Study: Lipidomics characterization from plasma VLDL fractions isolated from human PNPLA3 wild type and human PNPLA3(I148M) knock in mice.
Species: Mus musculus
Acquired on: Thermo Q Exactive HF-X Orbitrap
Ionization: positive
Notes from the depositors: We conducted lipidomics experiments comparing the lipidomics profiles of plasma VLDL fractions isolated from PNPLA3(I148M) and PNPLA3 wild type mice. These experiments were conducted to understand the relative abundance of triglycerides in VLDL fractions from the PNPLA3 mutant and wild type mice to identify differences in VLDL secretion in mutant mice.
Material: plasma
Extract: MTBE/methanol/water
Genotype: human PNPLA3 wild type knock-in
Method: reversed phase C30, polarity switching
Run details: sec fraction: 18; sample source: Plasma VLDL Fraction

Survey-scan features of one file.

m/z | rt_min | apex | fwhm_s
513.3044 | 23.36 | 1.3e5 | 5
437.1934 | 23.38 | 3.3e5 | 144
275.1466 | 23.38 | 1.8e5 | 30
332.1489 | 23.38 | 1.8e5 | 18
310.1123 | 23.38 | 1.5e5 | 9
281.1221 | 23.39 | 4.2e5 | 241
994.0715 | 23.39 | 2.6e5 | 148
542.4268 | 23.39 | 2.1e5 | 31
452.3582 | 23.39 | 1.8e5 | 44
294.1551 | 23.39 | 1.6e5 | 17
207.1493 | 23.40 | 1.7e5 | 34
278.1600 | 23.40 | 1.6e5 | 25
217.1198 | 23.40 | 1.6e5 | 42
442.3298 | 23.40 | 1.5e5 | 9
213.1710 | 23.40 | 1.4e5 | 6
248.1242 | 23.42 | 2.0e5 | 150
263.1115 | 23.42 | 1.5e5 | 5
263.1866 | 23.42 | 1.5e5 | 18
339.1390 | 23.43 | 4.8e5 | 161
537.5056 | 23.43 | 1.8e5 | 22
252.1811 | 23.43 | 1.7e5 | 16
261.1962 | 23.43 | 1.3e5 | 4
757.6929 | 23.45 | 2.0e5 | 12
325.2598 | 23.45 | 1.6e5 | 15
339.2503 | 23.45 | 1.5e5 | 8
329.2446 | 23.45 | 1.5e5 | 15
563.5337 | 23.45 | 1.5e5 | 5
240.1531 | 23.45 | 1.4e5 | 15
859.7616 | 23.45 | 1.3e5 | 11
302.2336 | 23.45 | 1.2e5 | 11
360.3237 | 23.46 | 2.3e5 | 44
425.2871 | 23.46 | 1.9e5 | 65
257.1360 | 23.46 | 1.9e5 | 33
791.6902 | 23.46 | 1.8e5 | 25
294.1478 | 23.46 | 1.4e5 | 8
210.0850 | 23.48 | 1.8e5 | 38
420.3320 | 23.48 | 1.4e5 | 21
962.9121 | 23.49 | 2.4e5 | 11
549.4818 | 23.49 | 1.6e5 | 50
252.1451 | 23.49 | 1.5e5 | 6
1182.1847 | 23.49 | 1.5e5 | 10
288.1301 | 23.49 | 1.4e5 | 6
361.2331 | 23.49 | 1.3e5 | 10
752.6354 | 23.49 | 1.3e5 | 11
769.6927 | 23.51 | 1.8e5 | 42
229.1048 | 23.51 | 1.5e5 | 27
295.1513 | 23.51 | 1.4e5 | 8
331.1124 | 23.52 | 4.7e5 | 229
374.3028 | 23.52 | 4.5e5 | 148
787.6882 | 23.52 | 2.6e5 | 95
547.2886 | 23.52 | 2.2e5 | 14
235.1177 | 23.52 | 1.6e5 | 25
993.0692 | 23.54 | 3.4e5 | 40
341.1935 | 23.54 | 1.7e5 | 16
743.6779 | 23.54 | 1.7e5 | 61
1071.0611 | 23.55 | 3.2e5 | 187
259.1518 | 23.55 | 1.8e5 | 21
281.2335 | 23.55 | 1.4e5 | 10
216.1456 | 23.55 | 1.4e5 | 10
875.7545 | 23.55 | 1.4e5 | 7
946.9178 | 23.57 | 3.8e5 | 9
249.1330 | 23.57 | 1.7e5 | 22
466.3760 | 23.57 | 1.7e5 | 13
235.1300 | 23.57 | 1.7e5 | 10
270.1560 | 23.57 | 1.5e5 | 20
313.1981 | 23.57 | 1.5e5 | 17
937.0051 | 23.58 | 1.6e5 | 10
798.7213 | 23.58 | 1.3e5 | 12
285.1921 | 23.58 | 1.3e5 | 11
1071.9399 | 23.59 | 1.5e5 | 16
228.1456 | 23.59 | 1.4e5 | 11
258.1561 | 23.61 | 1.8e5 | 58
278.2689 | 23.61 | 1.7e5 | 38
261.1961 | 23.62 | 1.9e5 | 43
936.8954 | 23.64 | 2.0e5 | 5
212.1758 | 23.64 | 1.8e5 | 45
706.5942 | 23.65 | 1.2e5 | 5
990.8660 | 23.67 | 2.0e5 | 84
304.1210 | 23.67 | 1.9e5 | 25
419.3150 | 23.67 | 1.9e5 | 14
252.1086 | 23.67 | 1.8e5 | 13
272.1857 | 23.67 | 1.6e5 | 10
332.1488 | 23.67 | 1.5e5 | 7
1078.1642 | 23.67 | 1.3e5 | 14
381.3402 | 23.67 | 1.3e5 | 5
453.3980 | 23.67 | 1.3e5 | 12
215.1389 | 23.67 | 1.3e5 | 22
265.1269 | 23.68 | 2.7e5 | 146
212.1587 | 23.68 | 1.8e5 | 25
278.1601 | 23.68 | 1.7e5 | 52
571.4618 | 23.68 | 1.7e5 | 9
801.4949 | 23.68 | 1.2e5 | 11
252.1452 | 23.71 | 1.3e5 | 15
339.2139 | 23.71 | 1.2e5 | 10
442.3297 | 23.73 | 1.6e5 | 11
1072.0626 | 23.73 | 1.6e5 | 11
288.1301 | 23.73 | 1.4e5 | 22
920.9009 | 23.74 | 5.2e5 | 10
357.1518 | 23.74 | 1.5e5 | 16
305.1573 | 23.74 | 1.4e5 | 11
214.2166 | 23.75 | 1.4e5 | 5
215.1755 | 23.77 | 2.0e5 | 134
251.1253 | 23.77 | 1.8e5 | 24
432.2804 | 23.77 | 1.7e5 | 10
757.6929 | 23.77 | 1.7e5 | 5
798.7201 | 23.77 | 1.7e5 | 8
815.7172 | 23.77 | 1.6e5 | 25
204.1595 | 23.77 | 1.6e5 | 9
296.1332 | 23.77 | 1.3e5 | 8
279.1063 | 23.78 | 4.1e5 | 223
766.7172 | 23.78 | 2.8e5 | 146
293.2085 | 23.78 | 1.7e5 | 23
509.4746 | 23.78 | 1.6e5 | 31
254.1610 | 23.78 | 1.6e5 | 10
533.5409 | 23.80 | 1.7e5 | 5
214.1802 | 23.80 | 1.5e5 | 15
420.3318 | 23.80 | 1.5e5 | 8
243.0194 | 23.80 | 1.4e5 | 7
252.1811 | 23.80 | 1.4e5 | 11
225.2073 | 23.81 | 1.7e5 | 13
309.1535 | 23.81 | 1.5e5 | 20
264.1811 | 23.81 | 1.3e5 | 12
218.1498 | 23.81 | 1.2e5 | 8
1078.1646 | 23.83 | 1.3e5 | 9
240.1529 | 23.83 | 1.2e5 | 7
350.2663 | 23.84 | 4.2e5 | 149
332.1488 | 23.84 | 1.8e5 | 37
735.6381 | 23.84 | 1.8e5 | 37
1100.0934 | 23.84 | 1.5e5 | 17
233.1010 | 23.84 | 1.3e5 | 11
297.1220 | 23.86 | 4.2e5 | 220
262.0503 | 23.86 | 2.6e5 | 225
406.2930 | 23.86 | 2.5e5 | 142
249.1330 | 23.86 | 1.9e5 | 39
874.7859 | 23.86 | 1.7e5 | 27
271.1764 | 23.86 | 1.7e5 | 26
228.1457 | 23.86 | 1.6e5 | 6
477.4784 | 23.86 | 1.6e5 | 20
277.2020 | 23.86 | 1.5e5 | 24
726.6115 | 23.87 | 2.9e5 | 147
966.0402 | 23.87 | 1.9e5 | 50
875.7556 | 23.87 | 1.7e5 | 9
229.1048 | 23.87 | 1.7e5 | 17
222.1713 | 23.87 | 1.5e5 | 19
281.1722 | 23.87 | 1.4e5 | 9
235.1915 | 23.87 | 1.3e5 | 11
225.1603 | 23.87 | 1.3e5 | 8
293.1968 | 23.87 | 1.2e5 | 11
230.1752 | 23.89 | 1.5e5 | 10
263.1866 | 23.89 | 1.5e5 | 24
252.1085 | 23.89 | 1.4e5 | 14
297.1920 | 23.89 | 1.3e5 | 11
452.3580 | 23.90 | 1.9e5 | 52
339.2138 | 23.90 | 1.6e5 | 24
235.1175 | 23.90 | 1.6e5 | 15
309.1672 | 23.90 | 1.5e5 | 11
279.1573 | 23.90 | 1.4e5 | 23
320.2558 | 23.92 | 2.0e5 | 85
214.2165 | 23.92 | 1.9e5 | 5
798.7200 | 23.92 | 1.3e5 | 7
283.0802 | 23.93 | 3.6e5 | 197
894.8849 | 23.93 | 2.8e5 | 7
571.4614 | 23.93 | 1.8e5 | 35
453.3983 | 23.93 | 1.4e5 | 7
257.1142 | 23.93 | 1.4e5 | 12
665.5995 | 23.94 | 3.3e5 | 51
686.4397 | 23.94 | 1.9e5 | 91
204.1239 | 23.94 | 1.5e5 | 11
285.1920 | 23.94 | 1.5e5 | 6
547.2889 | 23.94 | 1.4e5 | 18
335.9781 | 23.94 | 1.4e5 | 6
365.1551 | 23.94 | 1.3e5 | 6
293.1722 | 23.96 | 1.7e5 | 32
286.1340 | 23.96 | 1.7e5 | 14
307.1881 | 23.96 | 1.6e5 | 14
268.1020 | 23.97 | 3.0e5 | 217
263.0815 | 23.97 | 2.0e5 | 147
272.1857 | 23.97 | 1.5e5 | 37
499.4039 | 23.97 | 1.5e5 | 10
325.2597 | 23.97 | 1.3e5 | 7
311.2557 | 23.99 | 2.3e5 | 31
413.2661 | 24.00 | 4.8e5 | 147
263.1116 | 24.00 | 1.5e5 | 15
216.1594 | 24.00 | 1.4e5 | 8
215.1391 | 24.00 | 1.1e5 | 8
265.0907 | 24.02 | 4.0e5 | 221
295.1514 | 24.02 | 1.5e5 | 12
339.2503 | 24.02 | 1.3e5 | 26
551.2408 | 24.03 | 3.4e5 | 147
549.5385 | 24.03 | 1.9e5 | 12
440.3137 | 24.03 | 1.7e5 | 23
477.4783 | 24.05 | 1.6e5 | 11
815.7183 | 24.05 | 1.3e5 | 15
419.3151 | 24.09 | 1.8e5 | 23
259.1519 | 24.09 | 1.4e5 | 4
308.2431 | 24.12 | 2.2e5 | 147
407.3347 | 24.12 | 2.0e5 | 31
1182.1836 | 24.12 | 1.8e5 | 9
341.2297 | 24.12 | 1.7e5 | 13
218.1080 | 24.12 | 1.5e5 | 10
